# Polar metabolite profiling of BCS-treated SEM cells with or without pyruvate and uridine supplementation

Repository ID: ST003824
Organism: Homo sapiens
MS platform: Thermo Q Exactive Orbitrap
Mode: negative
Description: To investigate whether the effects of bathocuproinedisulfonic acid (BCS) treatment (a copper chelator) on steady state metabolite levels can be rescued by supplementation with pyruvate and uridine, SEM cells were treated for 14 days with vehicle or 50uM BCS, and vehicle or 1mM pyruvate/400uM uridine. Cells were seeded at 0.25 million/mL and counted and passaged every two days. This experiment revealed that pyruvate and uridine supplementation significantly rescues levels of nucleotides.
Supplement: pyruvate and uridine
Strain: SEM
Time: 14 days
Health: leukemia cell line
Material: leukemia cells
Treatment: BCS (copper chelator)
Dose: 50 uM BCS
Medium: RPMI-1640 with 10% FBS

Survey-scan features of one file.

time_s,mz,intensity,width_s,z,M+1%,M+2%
600,584.124,1.5e5,13,-,-,-
600,237.124,1.3e5,7,-,-,-
600,413.066,8.2e4,18,-,-,-
600,213.002,8.0e4,12,-,-,-
600,602.135,7.0e4,9,-,-,-
601,121.029,9.6e5,83,-,-,-
601,164.056,7.0e5,19,-,-,-
601,475.066,3.8e5,13,1,20,-
601,191.027,1.6e5,9,-,-,-
601,566.114,1.3e5,22,1,15,-
601,225.150,6.8e4,6,-,-,-
601,177.040,5.8e4,6,-,-,-
601,239.129,5.8e4,4,-,-,-
603,281.028,1.5e5,18,1,6,-
603,89.024,1.3e6,9,-,-,-
603,425.003,4.1e5,18,-,-,-
603,147.023,2.4e5,10,-,-,-
603,405.029,2.2e5,21,-,-,-
603,191.028,1.9e5,16,-,-,-
603,166.044,1.9e5,23,-,-,-
603,339.057,1.8e5,12,-,-,-
603,520.990,1.4e5,15,1,38,13
603,147.021,9.6e4,12,-,-,-
603,444.016,8.8e4,12,1,18,-
603,211.134,8.2e4,38,-,-,-
603,275.041,7.6e4,7,-,-,-
603,155.108,7.0e4,10,-,-,-
603,382.080,6.7e4,18,-,-,-
603,177.004,6.5e4,15,-,-,-
603,539.000,6.2e4,15,-,-,-
604,299.039,6.2e4,19,-,-,-
604,487.100,2.0e5,10,1,18,-
604,199.134,1.1e5,91,-,-,-
604,189.052,8.8e4,27,-,-,-
604,322.981,6.9e4,30,-,-,-
604,94.030,6.4e4,12,-,-,-
606,441.049,2.9e5,18,1,14,-
606,403.062,1.6e5,16,-,-,-
606,429.058,4.4e5,13,1,12,-
606,217.016,3.0e5,18,-,-,-
606,130.998,2.9e5,20,-,-,-
606,366.057,2.9e5,9,-,-,-
606,302.056,1.3e5,6,-,-,-
606,461.024,1.2e5,15,-,-,-
606,515.056,9.5e4,5,-,-,-
606,208.046,9.3e4,13,-,-,-
606,464.990,8.6e4,7,-,-,-
606,251.017,8.0e4,20,-,-,-
606,679.131,7.6e4,7,-,-,-
606,227.961,7.5e4,24,-,-,-
606,447.992,7.5e4,12,-,-,-
606,362.042,6.9e4,15,-,-,-
606,100.040,6.4e4,27,-,-,-
607,361.039,1.2e5,21,-,-,-
607,533.065,7.0e4,7,-,-,-
607,143.108,1.0e6,67,-,-,-
607,402.061,5.4e5,17,-,-,-
607,73.029,5.2e5,15,-,-,-
607,423.039,4.2e5,18,-,-,-
607,193.024,3.9e5,27,-,-,-
607,239.060,2.7e5,181,-,-,-
607,371.066,2.1e5,40,-,-,-
607,152.981,2.1e5,27,-,-,-
607,103.040,2.0e5,15,-,-,-
607,343.029,1.8e5,18,-,-,-
607,95.980,1.7e5,166,-,-,-
607,346.056,1.4e5,12,-,-,-
607,173.026,1.1e5,12,-,-,-
607,307.212,7.7e4,18,-,-,-
607,183.971,7.3e4,21,-,-,-
607,637.051,6.7e4,9,-,-,-
607,439.012,6.0e4,15,-,-,-
609,303.053,5.5e5,7,-,-,-
609,487.021,9.0e4,21,-,-,-
609,640.031,8.9e4,10,-,-,-
609,428.951,6.6e4,21,-,-,-
609,364.057,7.8e5,9,-,-,-
609,443.013,5.1e5,16,-,-,-
609,346.046,5.0e5,9,-,-,-
609,323.029,3.6e5,10,1,14,-
609,381.013,1.9e5,8,-,-,-
609,191.012,1.6e5,10,-,-,-
609,129.014,1.5e5,13,-,-,-
609,599.019,1.1e5,9,-,-,-
609,78.959,9.0e4,12,-,-,-
609,617.032,8.3e4,10,-,-,-
609,505.029,8.0e4,13,-,-,-
609,191.031,7.0e4,11,-,-,-
609,635.042,6.8e4,9,-,-,-
609,122.033,6.5e4,6,-,-,-
609,235.027,6.4e4,5,-,-,-
609,138.015,6.4e4,9,-,-,-
609,117.056,6.3e4,23,-,-,-
610,375.038,1.2e6,3,1,11,-
610,302.533,8.3e5,12,2,22,-
610,390.036,7.9e5,18,-,-,-
610,259.984,7.5e5,3,-,-,-
610,304.060,4.9e5,3,-,-,-
610,368.055,4.6e5,6,-,-,-
610,506.059,4.0e5,3,-,-,-
610,381.048,3.9e5,3,-,-,-
610,260.992,3.5e5,3,-,-,-
610,374.041,3.0e5,3,-,-,-
610,586.992,2.9e5,4,-,-,-
610,331.048,2.4e5,3,-,-,-
610,331.072,1.8e5,4,-,-,-
610,350.976,1.7e5,6,-,-,-
610,275.014,1.4e5,3,-,-,-
610,320.063,1.4e5,3,1,24,-
610,362.992,1.2e5,3,-,-,-
610,601.071,1.1e5,4,-,-,-
610,394.053,1.1e5,3,-,-,-
610,321.000,9.7e4,6,-,-,-
610,295.886,8.7e4,4,-,-,-
610,614.147,7.6e4,9,-,-,-
610,297.883,7.2e4,6,-,-,-
610,418.043,5.8e4,6,-,-,-
610,112.012,2.5e5,27,-,-,-
610,175.016,1.5e5,4,-,-,-
610,158.127,1.5e5,505,-,-,-
610,481.039,1.1e5,8,2,30,-
610,213.149,9.1e4,61,-,-,-
610,174.963,7.4e4,15,-,-,-
610,454.571,6.9e4,4,-,-,-
610,173.045,6.6e4,40,-,-,-
610,86.033,6.5e4,12,-,-,-
610,235.061,6.2e4,11,-,-,-
610,382.965,6.1e4,14,-,-,-
610,213.002,5.8e4,11,-,-,-
612,628.059,2.1e5,11,1,20,-
612,427.958,1.3e5,15,-,-,-
612,408.032,1.1e5,15,-,-,-
612,88.040,7.2e4,27,-,-,-
612,258.038,7.1e4,9,-,-,-
612,109.041,6.9e4,8,-,-,-
613,115.076,8.9e5,23,-,-,-
613,613.143,2.0e5,10,-,-,-
613,163.061,1.4e5,91,-,-,-
613,177.092,1.2e5,89,-,-,-
613,820.086,1.1e5,14,-,-,-
613,135.945,9.2e4,57,-,-,-
613,253.050,8.6e4,9,-,-,-
613,504.009,8.4e4,13,-,-,-
613,313.004,8.3e4,18,-,-,-
613,342.076,8.1e4,20,-,-,-
613,147.077,7.6e4,8,-,-,-
613,377.017,7.2e4,27,-,-,-
613,228.205,6.2e4,11,-,-,-
615,245.971,1.4e6,12,1,8,6
615,71.014,4.4e5,11,-,-,-
615,118.041,1.3e5,169,-,-,-
615,294.993,1.2e5,29,-,-,-
615,177.040,9.6e4,44,-,-,-
615,111.020,9.4e4,32,-,-,-
615,155.071,9.0e4,47,-,-,-
615,426.069,8.8e4,6,-,-,-
615,390.981,6.5e4,32,-,-,-
615,440.998,6.2e4,14,-,-,-
616,425.038,1.2e6,17,1,10,-
616,407.027,9.6e5,12,-,-,-
616,424.042,3.3e5,20,-,-,-
616,406.031,2.9e5,16,-,-,-
616,154.981,1.0e5,12,-,-,-
616,365.009,7.5e4,12,-,-,-
616,96.009,6.5e4,15,-,-,-
616,209.019,6.0e4,14,-,-,-
616,231.051,6.0e4,11,-,-,-
616,173.118,5.7e4,17,-,-,-
618,76.970,3.2e5,101,-,-,-
618,755.079,9.5e4,11,-,-,-
620,423.022,5.3e5,9,1,14,-
620,341.073,4.7e5,27,-,-,-
620,399.042,1.0e5,9,-,-,-
620,377.034,9.3e4,6,-,-,-
620,166.996,8.8e4,11,-,-,-
620,273.072,8.5e4,8,-,-,-
620,417.052,8.5e4,9,-,-,-
620,200.974,6.4e4,9,-,-,-
620,247.031,6.1e4,10,-,-,-
620,836.085,6.0e4,8,-,-,-
621,422.026,1.4e5,9,-,-,-
621,415.037,1.3e5,8,1,8,-
621,257.981,4.6e5,3,-,-,-
621,396.960,4.2e5,4,-,-,-
621,421.024,1.7e5,9,-,-,-
621,102.028,1.5e5,21,-,-,-
621,443.006,7.1e4,7,-,-,-
621,116.080,6.0e4,9,-,-,-
623,105.019,1.2e6,98,-,-,-
623,437.019,1.6e5,8,1,8,-
623,118.998,7.6e4,18,-,-,-
623,145.087,5.9e4,36,-,-,-
624,459.001,7.9e4,8,-,-,-
624,228.996,3.1e5,14,1,9,-
624,321.047,1.1e5,15,-,-,-
624,198.060,9.0e4,38,-,-,-
626,578.960,1.9e5,21,-,-,-
626,108.004,1.7e5,65,-,-,-
626,143.035,7.6e4,124,-,-,-
627,146.046,1.3e6,6,-,-,-
627,138.986,1.2e6,6,-,-,-
627,503.054,9.0e5,3,1,19,-
627,123.999,8.5e5,59,-,-,-
627,375.038,7.3e5,3,1,12,-
627,409.043,7.2e5,3,1,16,-
627,427.053,6.2e5,3,-,-,-
627,351.057,5.6e5,3,-,-,-
627,390.036,5.3e5,3,-,-,-
627,359.043,5.0e5,3,1,11,-
627,393.048,4.5e5,3,-,-,-
627,350.975,4.1e5,3,-,-,-
627,260.992,3.9e5,5,-,-,-
627,88.988,3.7e5,28,-,-,-
627,426.937,2.9e5,6,-,-,-
627,201.004,2.8e5,21,-,-,-
627,304.060,2.7e5,6,-,-,-
627,374.041,2.6e5,3,-,-,-
627,174.041,2.5e5,6,-,-,-
627,294.083,2.4e5,17,-,-,-
627,275.013,2.3e5,3,-,-,-
627,373.039,2.1e5,3,-,-,-
627,197.977,2.0e5,23,-,-,-
627,265.020,1.8e5,2,-,-,-
627,320.062,1.8e5,3,-,-,-
627,276.072,1.5e5,5,-,-,-
627,408.047,1.5e5,5,-,-,-
627,197.007,1.5e5,6,-,-,-
627,506.059,1.5e5,5,-,-,-
627,278.998,1.4e5,3,-,-,-
627,244.059,1.4e5,3,-,-,-
627,172.958,1.3e5,40,-,-,-
627,363.037,1.3e5,4,-,-,-
627,362.993,1.3e5,3,-,-,-
627,321.001,1.3e5,6,-,-,-
627,295.885,1.3e5,5,-,-,-
627,347.042,1.2e5,3,-,-,-
627,174.017,1.1e5,17,-,-,-
627,170.995,1.1e5,5,-,-,-
627,358.046,9.7e4,3,-,-,-
627,426.069,9.0e4,3,-,-,-
627,361.022,8.2e4,3,-,-,-
627,229.977,8.0e4,12,-,-,-
627,297.882,8.0e4,5,-,-,-
627,302.052,7.8e4,3,-,-,-
627,331.072,7.8e4,3,-,-,-
627,197.915,7.7e4,6,-,-,-
627,269.212,7.5e4,53,-,-,-
627,193.008,7.2e4,44,-,-,-
627,130.051,6.9e4,102,-,-,-
627,154.003,6.3e4,11,-,-,-
627,253.002,6.3e4,5,-,-,-
627,389.034,5.8e4,3,-,-,-
632,140.012,2.6e5,17,-,-,-
632,366.068,1.6e5,26,-,-,-
632,152.035,8.4e4,29,-,-,-
632,219.968,8.2e4,26,-,-,-
632,173.118,8.1e4,34,-,-,-
633,115.076,7.4e5,18,-,-,-
633,365.036,5.2e5,20,1,16,-
633,381.981,3.0e5,10,1,18,5
633,103.004,2.1e5,15,-,-,-
633,86.025,1.7e5,11,-,-,-
633,197.973,6.9e4,20,-,-,-
633,337.041,6.1e4,15,-,-,-
635,172.025,3.5e5,9,-,-,-
635,349.041,1.2e5,14,-,-,-
635,261.109,8.9e4,9,-,-,-
635,113.036,5.9e4,15,-,-,-
635,129.039,5.9e4,8,-,-,-
636,322.045,1.3e5,9,-,-,-
636,333.059,3.3e5,8,1,18,-
636,323.062,1.4e5,26,-,-,-
636,132.972,6.2e4,6,-,-,-
636,241.031,6.2e4,9,-,-,-
636,100.040,5.9e4,11,-,-,-
636,235.014,5.8e4,9,-,-,-
638,134.018,1.2e6,6,-,-,-
638,257.981,4.4e5,3,1,13,14
638,309.046,4.2e5,12,-,-,-
638,396.961,3.8e5,3,-,-,-
638,71.014,3.4e5,8,-,-,-
638,201.038,3.2e5,14,-,-,-
638,361.023,1.9e5,6,-,-,-
638,367.105,1.3e5,8,1,19,-
638,78.959,1.3e5,9,-,-,-
638,363.074,1.3e5,7,-,-,-
638,141.019,9.9e4,12,-,-,-
638,177.004,9.5e4,18,-,-,-
638,503.054,8.7e4,3,-,-,-
638,159.103,8.1e4,34,-,-,-
638,200.174,7.5e4,47,-,-,-
638,159.030,7.4e4,24,-,-,-
638,350.041,7.2e4,9,-,-,-
638,219.036,6.7e4,8,-,-,-
638,307.989,6.6e4,3,-,-,-
638,330.047,5.7e4,20,-,-,-
639,161.046,8.9e5,12,-,-,-
639,127.004,5.1e5,15,-,-,-
639,320.067,2.6e5,6,-,-,-
639,359.120,2.3e5,9,-,-,-
639,299.015,2.0e5,10,-,-,-
639,125.024,1.7e5,14,-,-,-
639,239.077,1.7e5,11,-,-,-
639,283.030,1.7e5,11,-,-,-
639,395.064,1.6e5,9,1,18,-
639,215.033,1.5e5,11,-,-,-
639,277.033,1.2e5,9,-,-,-
639,379.068,1.1e5,18,-,-,-
639,319.012,1.1e5,6,-,-,-
639,135.045,8.9e4,31,-,-,-
639,285.019,8.7e4,5,-,-,-
639,365.054,8.3e4,8,-,-,-
639,397.080,7.8e4,9,-,-,-
639,229.035,7.4e4,8,-,-,-
641,236.988,2.8e5,10,1,4,-
641,96.970,1.2e6,11,-,-,-
641,321.064,1.1e6,6,1,12,-
641,333.027,3.4e5,10,1,19,-
641,351.038,2.8e5,10,1,13,-
641,259.022,1.6e5,9,-,-,-
641,174.013,1.4e5,24,-,-,-
641,221.060,1.1e5,9,-,-,-
641,314.965,1.0e5,11,-,-,-
641,216.928,1.0e5,11,-,-,-
641,174.947,9.7e4,15,-,-,-
641,170.994,8.9e4,15,-,-,-
641,154.996,7.5e4,8,-,-,-
641,225.062,7.0e4,8,-,-,-
641,126.020,6.5e4,23,-,-,-
641,235.991,6.4e4,9,-,-,-
641,350.054,5.9e4,5,-,-,-
642,317.032,1.2e6,10,1,12,-
642,275.021,8.6e5,8,1,11,-
642,257.981,3.4e5,3,-,-,-
642,316.036,3.4e5,10,-,-,-
642,274.025,2.0e5,8,-,-,-
642,273.073,1.2e5,11,-,-,-
642,315.017,1.1e5,9,1,8,-
642,303.035,1.1e5,11,-,-,-
642,332.030,1.1e5,9,-,-,-
642,131.071,8.8e4,106,-,-,-
642,294.983,7.2e4,13,-,-,-
642,176.936,6.3e4,9,-,-,-
644,308.992,9.8e4,6,-,-,-
644,307.031,2.7e5,11,-,-,-
644,133.055,1.1e5,11,-,-,-
644,164.035,6.1e4,28,-,-,-
645,396.960,3.8e5,7,-,-,-
645,564.963,6.9e4,6,-,-,-
646,197.978,2.2e5,29,-,-,-
646,78.959,1.7e5,6,-,-,-
646,175.018,1.2e5,12,-,-,-
646,345.058,8.5e4,12,-,-,-
649,168.991,7.9e5,11,-,-,-
649,349.022,4.3e5,15,1,11,-
649,380.064,4.0e5,11,1,13,-
649,406.031,1.2e5,9,-,-,-
649,392.036,8.0e4,10,-,-,-
649,178.992,7.1e4,12,-,-,-
650,425.038,3.6e5,6,-,-,-
650,389.017,1.1e5,7,-,-,-
650,348.025,1.1e5,15,-,-,-
650,445.053,6.2e5,10,1,14,3
650,326.974,1.5e5,10,-,-,-
650,390.036,1.2e5,10,-,-,-
650,408.031,7.3e4,8,-,-,-
651,377.013,3.0e5,8,-,-,-
651,393.012,1.5e5,8,-,-,-
652,135.024,2.4e5,8,-,-,-
652,310.988,1.6e5,31,-,-,-
652,480.981,9.1e4,16,-,-,-
653,228.996,5.1e5,14,1,9,-
653,365.084,3.9e5,18,1,20,-
653,134.987,1.5e5,8,-,-,-
653,127.076,1.1e5,98,-,-,-
653,328.937,7.0e4,12,-,-,-
653,155.108,6.6e4,14,-,-,-
653,148.994,6.4e4,34,-,-,-
653,558.942,6.2e4,6,-,-,-
654,257.981,1.7e5,8,-,-,-
654,422.976,1.3e5,13,-,-,-
655,157.012,2.9e5,14,-,-,-
655,452.991,1.9e5,9,1,15,11
655,135.074,1.4e5,8,-,-,-
655,207.004,1.1e5,11,-,-,-
655,595.089,8.3e4,6,-,-,-
655,289.033,8.0e4,12,-,-,-
655,153.092,7.7e4,58,-,-,-
655,265.164,6.3e4,5,-,-,-
655,141.056,6.1e4,18,-,-,-
655,573.107,6.0e4,8,-,-,-
656,261.948,1.4e6,12,1,8,8
656,135.035,5.3e5,15,-,-,-
656,135.024,4.7e5,11,-,-,-
656,135.034,4.4e5,17,-,-,-
656,88.988,4.4e5,14,-,-,-
656,459.001,4.1e5,9,-,-,-
656,134.988,3.0e5,5,-,-,-
656,279.052,1.8e5,16,-,-,-
656,307.047,1.6e5,14,-,-,-
